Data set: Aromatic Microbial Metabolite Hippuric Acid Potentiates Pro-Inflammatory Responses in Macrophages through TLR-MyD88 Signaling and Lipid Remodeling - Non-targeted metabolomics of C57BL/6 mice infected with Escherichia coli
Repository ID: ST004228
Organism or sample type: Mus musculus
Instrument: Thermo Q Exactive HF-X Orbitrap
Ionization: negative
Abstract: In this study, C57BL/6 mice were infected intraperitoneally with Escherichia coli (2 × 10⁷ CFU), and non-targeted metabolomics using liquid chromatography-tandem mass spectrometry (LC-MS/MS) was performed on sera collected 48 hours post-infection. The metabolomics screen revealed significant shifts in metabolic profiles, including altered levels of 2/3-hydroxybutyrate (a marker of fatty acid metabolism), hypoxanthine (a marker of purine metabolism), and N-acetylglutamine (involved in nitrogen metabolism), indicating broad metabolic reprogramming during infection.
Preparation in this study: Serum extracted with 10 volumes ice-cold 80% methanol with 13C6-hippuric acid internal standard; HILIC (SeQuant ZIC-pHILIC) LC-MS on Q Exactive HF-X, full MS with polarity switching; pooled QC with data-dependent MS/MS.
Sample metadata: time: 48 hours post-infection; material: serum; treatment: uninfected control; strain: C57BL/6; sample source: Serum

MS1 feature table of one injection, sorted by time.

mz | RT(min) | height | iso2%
265.1481 | 19.08 | 5.0e5 | -
325.1845 | 19.08 | 4.9e5 | -
91.0221 | 19.14 | 2.0e6 | -
163.1129 | 19.17 | 1.7e6 | -
258.9132 | 19.17 | 2.5e5 | -
208.0980 | 19.17 | 2.1e5 | -
84.0091 | 19.19 | 2.6e6 | -
171.1392 | 19.19 | 5.6e5 | -
156.9461 | 19.21 | 2.9e6 | -
234.9237 | 19.21 | 1.3e6 | -
121.0295 | 19.21 | 1.2e6 | -
101.0608 | 19.25 | 1.3e6 | -
93.0346 | 19.27 | 3.1e6 | -
235.1216 | 19.27 | 2.3e5 | -
164.1162 | 19.29 | 5.5e5 | -
172.9580 | 19.33 | 1.8e6 | -
73.0295 | 19.33 | 6.3e5 | -
188.9394 | 19.33 | 3.4e5 | -
154.9474 | 19.33 | 3.2e5 | -
93.0346 | 19.35 | 4.2e6 | -
143.1077 | 19.35 | 1.8e6 | -
233.1912 | 19.35 | 4.7e5 | -
205.1598 | 19.35 | 3.8e5 | -
122.9675 | 19.35 | 3.3e5 | -
143.9156 | 19.38 | 3.9e5 | -
248.9734 | 19.38 | 2.2e5 | -
172.9579 | 19.40 | 1.9e6 | -
170.9970 | 19.40 | 3.8e5 | -
232.9248 | 19.40 | 2.5e5 | -
138.0197 | 19.42 | 2.8e6 | -
86.9747 | 19.42 | 2.9e5 | -
76.9701 | 19.44 | 4.4e5 | -
228.9319 | 19.44 | 2.9e5 | -
162.9601 | 19.46 | 4.2e5 | -
121.0295 | 19.48 | 1.3e6 | -
91.0221 | 19.54 | 2.5e6 | -
117.9286 | 19.54 | 5.3e5 | -
141.0113 | 19.54 | 3.6e5 | 27
351.3114 | 19.54 | 2.4e5 | -
121.0295 | 19.56 | 1.4e6 | -
89.0244 | 19.58 | 4.8e5 | -
94.9929 | 19.60 | 4.1e5 | -
219.1756 | 19.62 | 3.2e6 | -
138.0196 | 19.62 | 3.0e6 | -
91.0221 | 19.62 | 2.5e6 | -
115.0764 | 19.62 | 1.5e6 | -
76.9701 | 19.62 | 5.1e5 | -
73.0295 | 19.63 | 6.9e5 | -
117.9287 | 19.63 | 5.2e5 | -
84.0091 | 19.67 | 1.7e6 | -
272.8834 | 19.69 | 9.4e5 | -
138.0197 | 19.71 | 2.9e6 | -
91.0221 | 19.71 | 2.6e6 | -
96.9697 | 19.71 | 8.5e5 | -
73.0295 | 19.71 | 6.9e5 | -
76.9701 | 19.71 | 5.9e5 | -
95.9802 | 19.71 | 5.2e5 | -
121.0295 | 19.73 | 1.4e6 | -
105.9359 | 19.75 | 2.4e5 | -
89.0245 | 19.77 | 6.0e5 | -
85.0295 | 19.77 | 2.8e5 | -
115.0764 | 19.83 | 1.6e6 | -
138.0197 | 19.85 | 2.9e6 | -
121.0295 | 19.85 | 1.6e6 | -
76.9701 | 19.85 | 5.9e5 | -
166.0543 | 19.87 | 2.5e6 | -
172.9579 | 19.89 | 1.5e6 | -
174.9567 | 19.89 | 9.3e5 | -
112.9856 | 19.94 | 1.1e6 | -
75.0088 | 19.94 | 8.2e5 | -
117.9286 | 19.94 | 5.5e5 | -
95.9801 | 19.94 | 4.6e5 | -
138.0196 | 20.00 | 3.0e6 | -
101.0608 | 20.00 | 1.7e6 | -
73.0295 | 20.00 | 6.8e5 | -
89.0244 | 20.04 | 7.2e5 | -
91.0221 | 20.06 | 2.7e6 | -
84.0091 | 20.06 | 1.7e6 | -
121.0294 | 20.08 | 1.6e6 | -
157.1234 | 20.10 | 1.9e6 | -
112.9856 | 20.10 | 1.2e6 | -
87.0452 | 20.10 | 1.2e6 | -
75.0087 | 20.10 | 1.1e6 | -
171.1391 | 20.10 | 1.0e6 | -
129.0921 | 20.10 | 8.7e5 | -
112.9856 | 20.19 | 1.3e6 | -
87.0452 | 20.19 | 1.0e6 | -
76.9700 | 20.19 | 4.6e5 | -
128.0353 | 20.21 | 4.0e5 | -
89.0244 | 20.29 | 7.0e5 | -
85.9996 | 20.29 | 4.2e5 | -
121.0294 | 20.31 | 1.6e6 | -
320.8956 | 20.31 | 2.2e5 | -
219.1755 | 20.33 | 3.9e6 | -
138.0196 | 20.33 | 2.8e6 | -
75.0087 | 20.33 | 1.3e6 | -
112.9856 | 20.35 | 1.5e6 | -
91.0221 | 20.37 | 2.4e6 | -
128.0353 | 20.39 | 4.3e5 | -
163.1129 | 20.45 | 7.7e5 | -
91.0221 | 20.46 | 2.4e6 | -
121.0295 | 20.46 | 1.7e6 | -
73.0295 | 20.46 | 7.6e5 | -
138.0197 | 20.50 | 2.8e6 | -
157.1234 | 20.54 | 2.1e6 | -
85.0295 | 20.54 | 3.9e5 | -
116.9285 | 20.56 | 2.8e6 | -
85.9996 | 20.56 | 4.4e5 | -
101.0608 | 20.58 | 1.6e6 | -
219.1756 | 20.60 | 4.0e6 | -
91.0221 | 20.60 | 2.4e6 | -
143.1077 | 20.60 | 2.3e6 | -
115.0764 | 20.60 | 1.9e6 | -
172.9579 | 20.60 | 7.1e5 | -
89.0245 | 20.62 | 7.0e5 | -
112.9856 | 20.66 | 1.7e6 | -
84.0091 | 20.66 | 1.7e6 | -
75.0088 | 20.66 | 1.4e6 | -
237.1246 | 20.68 | 2.0e6 | -
95.9802 | 20.68 | 4.3e5 | -
138.0195 | 20.70 | 2.8e6 | -
112.9856 | 20.75 | 1.9e6 | -
194.9059 | 20.75 | 1.3e6 | -
89.0244 | 20.75 | 6.9e5 | -
128.0353 | 20.79 | 4.5e5 | -
121.0295 | 20.81 | 1.8e6 | -
89.0244 | 20.81 | 6.7e5 | -
143.1077 | 20.83 | 2.4e6 | -
115.0764 | 20.83 | 1.9e6 | -
75.0088 | 20.83 | 1.4e6 | -
163.1129 | 20.83 | 8.3e5 | -
73.0295 | 20.83 | 7.6e5 | -
100.9856 | 20.83 | 5.7e5 | -
76.9701 | 20.83 | 4.6e5 | -
219.1755 | 20.85 | 4.0e6 | -
138.0196 | 20.85 | 2.9e6 | -
171.1391 | 20.85 | 1.3e6 | -
112.9856 | 20.87 | 1.9e6 | -
166.0543 | 20.93 | 2.4e6 | -
163.1129 | 20.93 | 9.0e5 | -
219.1755 | 20.99 | 4.2e6 | -
91.0221 | 21.00 | 2.4e6 | -
157.1234 | 21.00 | 2.2e6 | -
121.0294 | 21.00 | 1.9e6 | -
87.0452 | 21.00 | 1.4e6 | -
194.9059 | 21.00 | 1.0e6 | -
129.0921 | 21.00 | 9.1e5 | -
73.0295 | 21.00 | 7.7e5 | -
135.9709 | 21.02 | 4.2e5 | -
163.1128 | 21.04 | 9.2e5 | -
154.0873 | 21.04 | 3.8e5 | -
85.9996 | 21.06 | 3.8e5 | -
121.0294 | 21.16 | 1.9e6 | -
75.0087 | 21.16 | 1.6e6 | -
76.9700 | 21.16 | 4.7e5 | -
112.9856 | 21.20 | 2.3e6 | -
115.0764 | 21.20 | 2.0e6 | -
166.0543 | 21.22 | 2.6e6 | -
171.1391 | 21.22 | 1.4e6 | -
73.0295 | 21.22 | 7.6e5 | -
163.1129 | 21.26 | 9.1e5 | -
112.9856 | 21.31 | 2.4e6 | -
121.0295 | 21.31 | 1.9e6 | -
75.0087 | 21.31 | 1.7e6 | -
163.1129 | 21.31 | 9.9e5 | -
73.0295 | 21.31 | 7.5e5 | -
76.9701 | 21.31 | 5.2e5 | -
100.9856 | 21.31 | 5.1e5 | -
138.0196 | 21.39 | 3.0e6 | -
115.0764 | 21.39 | 2.1e6 | -
73.0295 | 21.41 | 7.7e5 | -
112.9856 | 21.43 | 2.3e6 | -
101.0608 | 21.45 | 1.7e6 | -
227.2018 | 21.45 | 1.5e6 | -
76.9700 | 21.45 | 5.0e5 | -
91.0221 | 21.47 | 2.5e6 | -
157.1234 | 21.47 | 2.3e6 | -
171.1391 | 21.47 | 1.4e6 | -
129.0921 | 21.47 | 9.6e5 | -
96.9697 | 21.47 | 7.7e5 | -
95.9801 | 21.47 | 4.2e5 | -
166.0543 | 21.56 | 3.0e6 | -
121.0294 | 21.56 | 2.1e6 | -
85.0295 | 21.58 | 6.3e5 | -
75.0087 | 21.60 | 1.9e6 | -
154.0873 | 21.62 | 4.7e5 | -
121.0295 | 21.66 | 2.0e6 | -
135.9709 | 21.70 | 4.3e5 | -
157.1234 | 21.72 | 2.4e6 | -
129.0921 | 21.72 | 9.7e5 | -
163.1129 | 21.72 | 9.2e5 | -
169.0982 | 21.72 | 5.9e5 | -
143.1077 | 21.74 | 2.4e6 | -
171.1391 | 21.74 | 1.5e6 | -
75.0088 | 21.76 | 2.0e6 | -
115.0764 | 21.77 | 2.0e6 | -
87.0452 | 21.77 | 1.5e6 | -
91.0221 | 21.79 | 2.5e6 | -
112.9856 | 21.79 | 2.3e6 | -
172.9579 | 21.79 | 6.7e5 | -
194.9059 | 21.91 | 5.8e5 | -
73.0295 | 21.95 | 9.0e5 | -
91.0221 | 21.97 | 2.4e6 | -
103.9989 | 21.97 | 3.3e5 | -
172.9579 | 21.99 | 5.9e5 | -
166.0543 | 22.02 | 3.3e6 | -
84.0091 | 22.08 | 1.6e6 | -
89.0244 | 22.08 | 9.7e5 | -
76.9701 | 22.08 | 4.4e5 | -
112.9856 | 22.10 | 2.2e6 | -
143.1077 | 22.12 | 2.3e6 | -
172.9579 | 22.14 | 6.8e5 | -
171.1391 | 22.22 | 1.4e6 | -
115.0764 | 22.24 | 1.9e6 | -
166.0543 | 22.26 | 3.4e6 | -
112.9856 | 22.31 | 2.2e6 | -
172.9579 | 22.33 | 6.4e5 | -
76.9700 | 22.35 | 4.3e5 | -
166.0543 | 22.43 | 3.8e6 | -
112.9856 | 22.43 | 2.4e6 | -
143.1077 | 22.43 | 2.4e6 | -
163.1129 | 22.43 | 8.3e5 | -
194.9059 | 22.43 | 4.9e5 | -
103.9989 | 22.47 | 4.4e5 | -
75.0087 | 22.49 | 1.8e6 | -
171.1391 | 22.49 | 1.4e6 | -
166.0543 | 22.51 | 3.8e6 | -
112.9856 | 22.51 | 2.5e6 | -
143.1077 | 22.56 | 2.4e6 | -
157.1234 | 22.56 | 2.3e6 | -
115.0764 | 22.56 | 1.9e6 | -
121.0295 | 22.56 | 1.9e6 | -
73.0295 | 22.56 | 8.7e5 | -
172.9579 | 22.56 | 5.9e5 | -
166.0543 | 22.60 | 3.8e6 | -
163.1129 | 22.60 | 8.7e5 | -
169.0983 | 22.64 | 7.2e5 | -
85.0295 | 22.66 | 6.3e5 | -
154.0873 | 22.70 | 4.3e5 | -
121.0295 | 22.74 | 1.9e6 | -
129.0921 | 22.74 | 9.7e5 | -
73.0295 | 22.74 | 8.4e5 | -
172.9579 | 22.74 | 6.0e5 | -
76.9701 | 22.75 | 4.6e5 | -
219.1755 | 22.79 | 4.2e6 | -
213.0154 | 22.79 | 3.5e5 | -
138.0197 | 22.81 | 2.8e6 | -
121.0295 | 22.81 | 1.9e6 | -
75.0087 | 22.83 | 1.8e6 | -
171.1391 | 22.83 | 1.5e6 | -
138.0196 | 22.95 | 2.8e6 | -
172.9579 | 22.95 | 5.8e5 | -
143.1077 | 22.97 | 2.7e6 | -
112.9856 | 22.97 | 2.6e6 | -
163.1129 | 22.97 | 8.8e5 | -
194.9059 | 22.97 | 4.7e5 | -
151.0400 | 22.97 | 2.8e5 | -
75.0087 | 22.99 | 1.8e6 | -
115.0764 | 23.02 | 2.0e6 | -
101.0608 | 23.02 | 1.6e6 | -
121.0294 | 23.04 | 2.1e6 | -
172.9579 | 23.06 | 5.4e5 | -
166.0543 | 23.10 | 4.2e6 | -
213.0154 | 23.12 | 3.5e5 | -
112.9856 | 23.14 | 2.6e6 | -
75.0088 | 23.16 | 1.9e6 | -
87.0452 | 23.16 | 1.6e6 | -
73.0295 | 23.16 | 9.1e5 | -
172.9579 | 23.16 | 6.0e5 | -
85.9996 | 23.16 | 3.7e5 | -
91.0221 | 23.18 | 2.4e6 | -
85.0295 | 23.18 | 6.5e5 | -
112.9856 | 23.20 | 2.5e6 | -
121.0295 | 23.23 | 2.1e6 | -
116.9285 | 23.23 | 8.1e5 | -
143.1077 | 23.25 | 2.5e6 | -
129.0921 | 23.25 | 9.9e5 | -
154.0370 | 23.25 | 4.2e5 | -
76.9701 | 23.31 | 5.0e5 | -
213.0155 | 23.31 | 3.7e5 | -
116.9285 | 23.39 | 8.1e5 | -
163.1129 | 23.41 | 8.7e5 | -
172.9579 | 23.41 | 5.8e5 | -
138.0197 | 23.43 | 2.8e6 | -
91.0221 | 23.43 | 2.3e6 | -
121.0295 | 23.43 | 2.1e6 | -
85.0295 | 23.43 | 6.8e5 | -
213.0154 | 23.45 | 3.8e5 | -
112.9856 | 23.48 | 2.5e6 | -
163.1129 | 23.54 | 9.0e5 | -
172.9579 | 23.54 | 5.1e5 | -
213.0155 | 23.54 | 3.7e5 | -
76.9701 | 23.66 | 4.9e5 | -
112.9856 | 23.68 | 2.5e6 | -
172.9579 | 23.70 | 5.5e5 | -
121.0295 | 23.71 | 2.1e6 | -
112.9856 | 23.73 | 2.6e6 | -
116.9285 | 23.75 | 7.3e5 | -
75.0088 | 23.77 | 1.8e6 | -
163.1129 | 23.77 | 8.6e5 | -
157.1234 | 23.83 | 2.5e6 | -
89.0245 | 23.91 | 9.7e5 | -
112.9856 | 23.93 | 2.6e6 | -
84.0091 | 23.93 | 1.6e6 | -
73.0295 | 23.93 | 9.5e5 | -
151.0400 | 23.94 | 2.4e5 | -
138.0197 | 24.00 | 2.8e6 | -
91.0221 | 24.00 | 2.3e6 | -
121.0295 | 24.00 | 2.0e6 | -
96.9698 | 24.02 | 6.3e5 | -
112.9856 | 24.08 | 2.7e6 | -
101.0608 | 24.08 | 1.6e6 | -
219.1756 | 24.12 | 4.1e6 | -
89.0245 | 24.12 | 9.9e5 | -
154.0874 | 24.12 | 4.9e5 | -
112.9856 | 24.14 | 2.6e6 | -
163.1129 | 24.14 | 9.5e5 | -
85.0295 | 24.14 | 7.1e5 | -
169.0983 | 24.16 | 8.9e5 | -
138.0197 | 24.19 | 2.7e6 | -
112.9856 | 24.19 | 2.6e6 | -
91.0221 | 24.19 | 2.3e6 | -
115.0764 | 24.19 | 2.1e6 | -
112.9856 | 24.25 | 2.6e6 | -
163.1129 | 24.25 | 9.5e5 | -
89.0245 | 24.27 | 9.5e5 | -
121.0295 | 24.29 | 2.1e6 | -
75.0088 | 24.29 | 1.9e6 | -
76.9701 | 24.29 | 5.1e5 | -
112.9856 | 24.35 | 2.7e6 | -
73.0295 | 24.35 | 9.3e5 | -
138.0197 | 24.38 | 2.8e6 | -
85.0295 | 24.38 | 6.7e5 | -
84.0091 | 24.40 | 1.5e6 | -
116.9285 | 24.40 | 7.1e5 | -
96.9698 | 24.40 | 6.8e5 | -
91.0221 | 24.42 | 2.5e6 | -
115.0764 | 24.42 | 2.1e6 | -
73.0295 | 24.42 | 1.0e6 | -
157.1234 | 24.46 | 2.6e6 | -
89.0245 | 24.46 | 9.8e5 | -
163.1129 | 24.46 | 9.4e5 | -
143.1077 | 24.48 | 2.6e6 | -
75.0088 | 24.48 | 1.9e6 | -
101.0608 | 24.48 | 1.6e6 | -
84.0091 | 24.58 | 1.6e6 | -
73.0295 | 24.58 | 8.9e5 | -
138.0197 | 24.60 | 2.7e6 | -
101.0608 | 24.60 | 1.6e6 | -
75.0088 | 24.63 | 1.8e6 | -
112.9856 | 24.65 | 2.8e6 | -
169.0983 | 24.65 | 9.7e5 | -
85.0295 | 24.65 | 6.7e5 | -
121.0295 | 24.73 | 2.1e6 | -
157.1234 | 24.75 | 2.4e6 | -
135.9710 | 24.75 | 5.0e5 | -
219.1756 | 24.77 | 4.2e6 | -
138.0197 | 24.77 | 2.7e6 | -
85.0295 | 24.77 | 6.3e5 | -
76.9701 | 24.77 | 5.2e5 | -
116.9285 | 24.79 | 6.6e5 | -
112.9856 | 24.84 | 2.7e6 | -
101.0608 | 24.84 | 1.7e6 | -
219.1756 | 24.86 | 4.1e6 | -
73.0295 | 24.86 | 9.2e5 | -
163.1129 | 24.86 | 8.5e5 | -
76.9701 | 24.86 | 5.2e5 | -
121.0295 | 24.88 | 2.0e6 | -
75.0088 | 24.88 | 1.9e6 | -
213.0155 | 24.90 | 4.1e5 | -
85.0295 | 24.92 | 6.5e5 | -
163.1129 | 24.94 | 9.3e5 | -
76.9701 | 24.94 | 5.5e5 | -
75.0088 | 24.98 | 1.8e6 | -
91.0221 | 25.06 | 2.2e6 | -
121.0295 | 25.06 | 2.0e6 | -
112.9856 | 25.11 | 2.8e6 | -
143.1077 | 25.11 | 2.6e6 | -
116.9285 | 25.11 | 6.4e5 | -
115.0764 | 25.13 | 2.1e6 | -
163.1129 | 25.13 | 9.5e5 | -
89.0245 | 25.13 | 9.3e5 | -
73.0295 | 25.13 | 8.9e5 | -
112.9856 | 25.19 | 2.9e6 | -
138.0197 | 25.19 | 2.8e6 | -
121.0295 | 25.19 | 2.0e6 | -
91.0221 | 25.21 | 2.3e6 | -
96.9698 | 25.21 | 6.8e5 | -
116.9285 | 25.30 | 6.1e5 | -
112.9856 | 25.36 | 2.8e6 | -
121.0295 | 25.36 | 2.0e6 | -
76.9701 | 25.36 | 5.6e5 | -
219.1756 | 25.42 | 4.1e6 | -
116.9285 | 25.44 | 5.9e5 | -
115.0764 | 25.50 | 2.1e6 | -
219.1756 | 25.51 | 4.0e6 | -
138.0197 | 25.51 | 2.8e6 | -
112.9856 | 25.53 | 2.9e6 | -
213.0155 | 25.55 | 4.0e5 | -
75.0088 | 25.59 | 1.9e6 | -
169.0983 | 25.61 | 9.9e5 | -
76.9701 | 25.61 | 5.6e5 | -
138.0197 | 25.63 | 2.8e6 | -
91.0221 | 25.63 | 2.3e6 | -
116.9285 | 25.63 | 5.8e5 | -
163.1129 | 25.65 | 9.4e5 | -
157.1234 | 25.67 | 2.5e6 | -
73.0295 | 25.67 | 9.2e5 | -
154.0874 | 25.78 | 5.4e5 | -
73.0295 | 25.82 | 8.9e5 | -
76.9701 | 25.86 | 6.0e5 | -
73.0295 | 25.88 | 8.9e5 | -
116.9285 | 25.92 | 5.9e5 | -
